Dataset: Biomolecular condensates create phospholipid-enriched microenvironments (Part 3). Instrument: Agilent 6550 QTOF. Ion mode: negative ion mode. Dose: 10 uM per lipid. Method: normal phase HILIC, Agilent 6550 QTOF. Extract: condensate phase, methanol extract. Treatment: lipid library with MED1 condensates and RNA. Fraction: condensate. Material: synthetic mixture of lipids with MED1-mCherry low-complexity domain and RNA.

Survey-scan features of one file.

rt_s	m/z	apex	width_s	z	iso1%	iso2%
547	417.071	5.5e4	26	1	29	-
548	794.432	5.2e4	11	2	90	-
549	96.961	1.9e6	15	-	-	-
549	389.051	4.1e5	10	1	13	9
549	483.717	2.3e5	10	2	53	-
549	360.035	2.2e5	11	1	13	8
549	484.716	1.2e5	11	2	42	-
549	175.938	9.7e4	14	-	-	-
550	174.938	1.9e6	13	-	-	-
550	252.915	2.0e5	13	-	-	-
550	176.935	1.4e5	14	-	-	-
550	968.439	9.2e4	10	1	53	53
550	98.957	8.9e4	15	-	-	-
551	391.009	7.6e4	13	1	28	14
551	173.997	6.8e4	11	2	18	-
552	347.004	1.2e6	10	1	16	37
552	172.999	1.5e5	11	2	14	-
552	350.998	7.4e4	10	1	31	-
552	368.988	5.9e4	9	-	-	-
553	194.906	2.1e5	15	-	-	-
553	335.047	1.8e5	16	1	14	-
553	233.925	7.1e4	22	-	-	-
553	215.014	5.1e4	15	3	33	-
554	315.041	2.5e5	19	1	14	-
554	234.923	7.7e4	22	-	-	-
554	323.022	7.4e4	13	2	36	-
554	596.356	6.7e4	9	1	33	-
555	59.014	1.7e6	249	-	-	-
555	232.925	4.8e5	22	-	-	-
555	343.995	3.4e5	20	1	16	-
555	340.001	1.6e5	17	1	28	24
555	246.941	1.0e5	22	-	-	-
555	292.946	9.8e4	22	1	17	15
555	453.999	8.0e4	17	1	26	-
556	291.084	5.8e6	25	1	10	2
556	243.088	4.6e5	7	1	12	2
556	310.902	1.4e5	21	1	22	17
557	292.892	2.0e5	21	-	-	-
557	116.928	1.5e5	23	-	-	-
557	856.314	7.6e4	6	1	42	47
558	427.654	1.4e5	7	2	44	-
558	319.114	1.1e5	10	1	15	-
558	229.072	1.1e5	7	1	13	-
558	170.082	8.5e4	13	-	-	-
558	428.653	8.0e4	7	2	42	-
558	171.073	7.6e4	7	1	11	-
558	606.271	5.8e4	8	1	29	-
559	157.062	1.4e5	9	1	8	-
559	330.094	1.0e5	10	1	16	-
559	682.308	9.0e4	7	2	64	-
559	379.252	7.9e4	29	1	25	13
559	399.694	5.8e4	8	2	43	-
559	293.176	4.3e4	31	1	25	-
560	352.214	7.1e4	12	-	-	-
560	351.220	5.4e4	31	-	-	-
560	104.035	4.3e4	9	-	-	-
561	172.958	1.7e5	35	-	-	-
562	554.309	9.8e4	18	1	30	-
563	289.116	2.8e5	8	1	13	-
563	494.288	7.9e4	17	1	27	-
564	568.326	5.8e6	16	1	27	5
565	1077.637	4.3e5	12	1	55	18
568	305.101	1.6e7	18	1	13	2
568	191.020	1.1e5	16	-	-	-
568	1170.669	4.7e4	9	2	122	-
570	916.014	6.0e4	10	2	97	-
571	814.410	1.6e5	12	1	43	-
571	661.357	5.7e4	11	2	76	-
572	894.001	7.7e4	10	2	91	-
573	639.345	1.5e5	10	2	71	-
574	611.205	5.4e4	10	-	-	-
574	406.702	5.0e4	11	2	49	-
575	384.689	2.1e5	11	2	42	-
575	770.384	9.8e4	11	1	36	-
575	100.934	5.8e4	36	-	-	-
576	115.921	1.5e5	36	-	-	-
576	383.075	7.0e4	19	-	-	-
577	261.074	1.0e7	15	1	11	2
577	405.024	1.9e5	18	1	26	10
577	403.065	1.0e5	13	-	-	-
577	130.944	8.9e4	36	-	-	-
577	132.924	4.6e4	37	-	-	-
577	217.083	4.2e4	16	-	-	-
578	360.999	1.3e5	12	1	25	11
578	339.049	8.6e4	13	-	-	-
578	654.350	6.6e4	11	2	70	-
579	359.039	1.5e5	9	1	14	-
579	321.038	7.4e4	13	-	-	-
580	399.695	2.4e5	11	2	42	-
580	800.395	4.2e4	12	1	37	-
582	174.938	2.1e5	13	-	-	-
583	96.960	2.2e5	14	-	-	-
583	389.050	1.0e5	10	-	-	-
583	323.022	8.6e4	12	2	36	-
584	291.085	1.1e7	11	1	11	-
584	232.925	3.9e5	14	-	-	-
584	292.892	1.3e5	11	-	-	-
584	194.906	1.2e5	13	-	-	-
584	145.039	1.2e5	10	-	-	-
584	391.009	1.1e5	10	1	29	19
584	246.941	8.8e4	14	-	-	-
584	310.902	7.5e4	11	-	-	-
584	351.049	7.4e4	11	1	34	-
584	369.059	5.9e4	10	-	-	-
584	313.064	5.9e4	8	-	-	-
584	335.045	5.0e4	13	-	-	-
584	247.094	4.3e4	13	-	-	-
585	116.928	8.0e4	19	-	-	-
585	343.998	7.4e4	14	1	24	-
585	315.041	7.2e4	15	-	-	-
585	292.945	6.3e4	14	-	-	-
585	233.925	5.8e4	14	-	-	-
585	234.923	5.6e4	15	-	-	-
585	203.067	4.6e4	18	-	-	-
586	340.001	4.9e4	15	-	-	-
589	312.081	4.6e4	15	-	-	-
590	390.025	1.8e5	13	-	-	-
590	388.066	1.7e5	10	-	-	-
590	391.018	5.8e4	14	-	-	-
591	581.206	1.8e5	8	1	25	-
591	368.076	7.5e4	15	-	-	-
591	246.110	7.4e4	13	-	-	-
591	290.101	1.7e7	13	-	-	-
591	1076.538	4.4e4	7	1	75	-
592	785.432	1.8e5	9	1	49	-
592	392.213	1.5e5	15	-	-	-
593	215.068	1.6e6	14	1	9	1
593	710.399	2.1e5	10	1	34	9
593	314.993	8.4e4	15	1	23	-
594	639.879	9.8e4	15	-	-	-
594	354.696	5.3e4	14	2	41	-
594	569.353	4.6e4	16	-	-	-
595	602.362	7.0e4	14	2	71	-
597	343.020	6.1e4	9	-	-	-
600	307.080	2.1e6	8	1	11	2
600	233.078	1.2e5	8	1	10	-
600	157.098	9.3e4	8	-	-	-
600	201.088	5.8e4	8	-	-	-
600	88.988	5.6e4	36	-	-	-
600	288.998	5.4e4	10	-	-	-
600	176.943	4.5e4	6	-	-	-
601	400.703	6.7e4	8	2	36	-
601	292.892	6.4e4	10	-	-	-
601	405.070	5.0e4	8	-	-	-
608	540.330	7.7e4	15	1	30	-
609	554.347	5.4e6	12	1	28	5
609	1049.679	4.3e5	12	1	57	18
609	480.309	8.8e4	15	1	27	-
613	1135.704	1.1e5	10	2	122	-
614	888.038	3.1e5	9	2	93	-
615	640.372	7.6e5	8	2	63	-
617	392.705	1.6e6	9	2	35	-
618	786.416	4.4e5	11	1	40	10
622	313.054	2.4e5	9	1	25	20
622	1078.507	2.2e5	14	1	47	15
623	605.147	2.7e5	12	1	35	21
625	238.892	7.6e4	17	-	-	-
627	418.963	5.7e4	16	-	-	-
629	391.009	1.7e5	18	1	26	-
629	351.050	1.3e5	19	-	-	-
629	389.050	1.1e5	17	-	-	-
629	369.060	8.7e4	19	-	-	-
635	329.031	3.3e5	11	1	11	-
635	951.158	1.3e5	9	1	34	-
636	621.121	4.0e5	13	1	24	-
637	913.212	4.2e5	15	1	34	11
637	972.259	6.2e4	5	-	-	-
638	164.012	1.8e5	13	-	-	-
640	935.193	7.5e4	7	-	-	-
641	313.065	1.2e5	9	-	-	-
642	605.156	4.2e5	10	1	24	-
651	273.073	1.5e5	46	-	-	-
652	291.087	2.5e7	402	1	27	5
652	145.039	3.8e5	19	-	-	-
652	123.044	8.4e4	18	-	-	-
652	145.540	5.2e4	16	-	-	-
653	247.094	2.1e5	45	-	-	-
659	329.031	9.3e4	10	-	-	-
660	215.068	2.1e5	8	-	-	-
660	233.078	2.1e5	8	-	-	-
663	122.970	1.8e6	20	-	-	-
663	123.969	8.4e4	19	-	-	-
663	124.967	6.2e4	20	-	-	-
664	240.908	5.4e4	21	-	-	-
665	313.065	4.9e4	192	-	-	-
668	286.911	6.5e4	22	-	-	-
669	180.941	1.1e5	23	-	-	-
669	100.968	5.0e4	33	-	-	-
670	284.915	1.4e5	26	-	-	-
673	342.886	4.4e4	25	-	-	-
675	282.919	4.5e4	27	-	-	-
676	442.221	6.6e4	11	-	-	-
676	178.946	4.9e4	36	-	-	-
677	98.972	9.1e4	42	-	-	-
677	255.233	6.4e4	284	-	-	-
682	176.950	4.5e4	63	-	-	-
684	144.977	6.3e4	47	-	-	-
687	415.063	6.2e4	55	-	-	-
690	204.942	6.8e4	46	-	-	-
690	142.980	5.6e4	52	-	-	-
693	283.264	7.3e4	282	-	-	-
694	605.156	1.8e5	134	1	25	-
700	202.946	2.5e5	78	-	-	-
700	201.950	5.4e4	89	-	-	-
701	248.973	1.5e5	374	-	-	-
704	428.169	2.5e5	10	1	18	-
704	952.329	6.2e4	12	1	40	-
705	216.962	5.6e4	77	-	-	-
705	329.616	4.3e4	10	-	-	-
712	289.273	4.4e4	15	-	-	-
714	115.921	4.6e4	160	-	-	-
716	391.009	1.4e5	129	1	24	-
723	157.062	5.7e4	11	-	-	-
724	175.073	1.5e5	11	-	-	-
778	369.061	1.3e5	283	-	-	-
785	289.282	5.3e4	7	-	-	-
799	351.050	1.6e5	283	-	-	-
807	289.279	5.5e4	10	-	-	-
807	333.039	4.3e4	278	-	-	-
821	389.051	7.4e4	228	-	-	-
835	473.034	6.5e4	243	-	-	-
858	289.278	5.6e4	12	-	-	-
874	289.277	5.7e4	23	-	-	-
877	340.001	5.2e4	256	-	-	-
886	316.117	6.1e4	12	-	-	-
909	289.285	5.6e4	17	-	-	-
912	491.044	4.5e4	216	-	-	-
917	289.275	5.7e4	10	-	-	-
945	289.279	5.5e4	9	-	-	-
951	288.951	4.3e4	261	-	-	-
952	380.906	5.2e4	151	-	-	-
956	289.285	5.6e4	7	-	-	-
982	258.921	5.0e4	187	-	-	-
985	336.899	6.1e4	190	-	-	-
987	350.914	5.5e4	165	-	-	-
991	262.069	5.4e4	298	-	-	-
1002	307.102	4.9e4	68	-	-	-
1005	305.100	2.2e6	60	1	12	-
1006	261.073	4.2e4	336	-	-	-
1007	290.100	2.4e5	40	-	-	-
1014	315.042	2.0e5	243	1	12	-
1022	343.996	1.3e6	19	1	14	3
1024	342.000	8.5e4	23	1	16	-
1027	208.935	6.2e4	20	-	-	-
1031	61.988	5.8e4	29	-	-	-
1068	387.026	1.2e5	57	1	12	-
1069	141.018	4.9e6	98	-	-	-
1069	223.020	3.7e5	79	-	-	-
1071	305.023	2.9e5	65	1	10	3
1073	142.021	2.1e5	99	-	-	-
1073	439.032	4.7e4	84	-	-	-
1075	335.047	1.6e5	170	1	14	-
1075	127.002	5.0e4	96	-	-	-
1077	357.029	9.2e4	121	-	-	-
1107	61.988	5.4e4	29	-	-	-
1108	169.018	7.8e4	519	-	-	-
1113	174.956	5.8e4	138	-	-	-
1114	172.958	5.2e5	154	-	-	-
1114	187.974	4.7e4	130	-	-	-
1115	186.974	3.8e5	136	-	-	-
1115	200.990	8.3e4	133	1	13	-
1115	208.935	7.2e4	21	-	-	-
1115	232.979	4.9e4	140	-	-	-
1115	188.974	4.4e4	160	-	-	-
1116	173.958	5.6e4	146	-	-	-
1118	94.981	2.3e5	169	-	-	-
1118	108.996	1.8e5	157	1	8	-
1119	155.002	3.4e5	611	-	-	-
1119	123.012	4.8e4	147	-	-	-
1119	76.970	4.4e4	174	-	-	-
1119	154.949	1.0e5	165	-	-	-
1127	313.066	4.1e5	193	1	13	-
1128	1034.991	5.5e4	256	-	-	-
1129	315.042	2.6e5	348	1	13	-
1143	145.540	4.9e4	132	-	-	-
1145	123.044	7.6e4	149	-	-	-
1148	145.039	3.6e5	167	-	-	-
1157	262.068	5.5e4	171	-	-	-
1174	289.278	4.6e4	15	-	-	-
1182	247.094	9.6e4	228	-	-	-
1189	293.089	5.4e5	228	-	-	-
1193	291.086	2.1e7	243	1	15	-
1197	351.050	4.2e4	192	-	-	-
1199	289.276	4.6e4	14	-	-	-
1208	273.073	9.4e4	341	-	-	-
1214	294.091	5.5e4	220	-	-	-
1230	289.279	4.5e4	12	-	-	-
1251	289.279	4.2e4	5	-	-	-
1252	291.152	1.4e6	64	-	-	-
1276	154.950	4.8e4	76	-	-	-
1367	338.897	6.2e4	237	-	-	-
1370	439.876	6.4e4	189	-	-	-
1370	234.923	4.2e4	252	-	-	-
1371	335.902	8.7e4	242	-	-	-
1373	336.899	3.6e5	245	1	24	-
1374	352.913	7.2e4	214	-	-	-
1374	454.888	4.6e4	170	-	-	-
1375	292.892	1.1e5	262	-	-	-
1376	350.915	4.2e5	224	-	-	-
1376	286.954	5.1e4	221	-	-	-
1376	544.847	4.7e4	179	-	-	-
1376	271.941	4.4e4	257	-	-	-
1377	380.906	4.1e5	186	-	-	-
1378	440.873	1.3e5	198	-	-	-
1380	351.914	9.6e4	218	-	-	-
1381	379.909	1.9e5	183	-	-	-
1381	272.937	1.7e5	250	-	-	-
1381	381.906	1.1e5	177	-	-	-
1381	276.932	5.9e4	246	-	-	-
1381	441.873	4.5e4	201	-	-	-
1381	290.948	4.3e4	232	-	-	-
1382	258.922	2.4e5	254	-	-	-
1382	364.930	9.9e4	234	-	-	-
1382	588.854	9.7e4	123	-	-	-
1382	382.904	7.8e4	176	-	-	-
1383	484.880	2.4e5	151	1	37	25
1383	349.918	1.0e5	216	-	-	-
1383	393.925	8.9e4	138	-	-	-
1383	587.856	7.6e4	135	-	-	-
1383	395.921	5.6e4	145	-	-	-
1384	232.925	3.0e5	244	-	-	-
1384	498.895	6.8e4	122	-	-	-
1384	257.925	6.1e4	243	-	-	-
1384	260.919	4.7e4	259	-	-	-
1384	233.925	4.6e4	229	-	-	-
1384	497.898	4.6e4	114	-	-	-
1384	310.902	7.4e4	257	-	-	-
1384	154.950	5.0e4	94	-	-	-
1384	259.921	5.0e4	239	-	-	-
1386	483.883	1.6e5	157	-	-	-
1386	246.941	1.4e5	242	-	-	-
1386	292.946	5.5e4	178	-	-	-
1386	589.854	4.3e4	144	-	-	-
1388	394.922	1.9e5	150	-	-	-
1388	302.929	8.0e4	148	-	-	-
1388	340.001	6.2e4	177	-	-	-
1389	408.937	4.7e4	141	-	-	-
1391	453.998	5.1e4	143	-	-	-
1394	285.988	5.6e4	100	-	-	-
1395	316.944	6.4e4	139	-	-	-
1406	215.068	5.5e4	85	-	-	-
1415	233.078	5.6e4	83	-	-	-
1419	343.996	1.2e6	221	-	-	-
1420	305.100	9.0e6	86	-	-	-
1420	290.100	4.0e5	92	-	-	-
1424	306.103	1.1e6	82	1	17	-
1430	194.906	6.6e4	133	-	-	-
1431	342.000	8.0e4	225	-	-	-
1433	344.998	1.6e5	230	-	-	-
1462	292.087	1.2e6	64	-	-	-
1471	138.988	5.4e4	561	-	-	-
1477	153.003	6.4e4	171	-	-	-
1503	141.017	5.6e5	48	1	5	-
1524	156.991	8.7e5	6	1	4	8
1525	366.995	6.6e4	7	1	13	20
1525	343.054	4.4e4	10	-	-	-
1526	329.039	2.1e5	11	1	12	10
1547	305.051	1.7e5	163	-	-	-
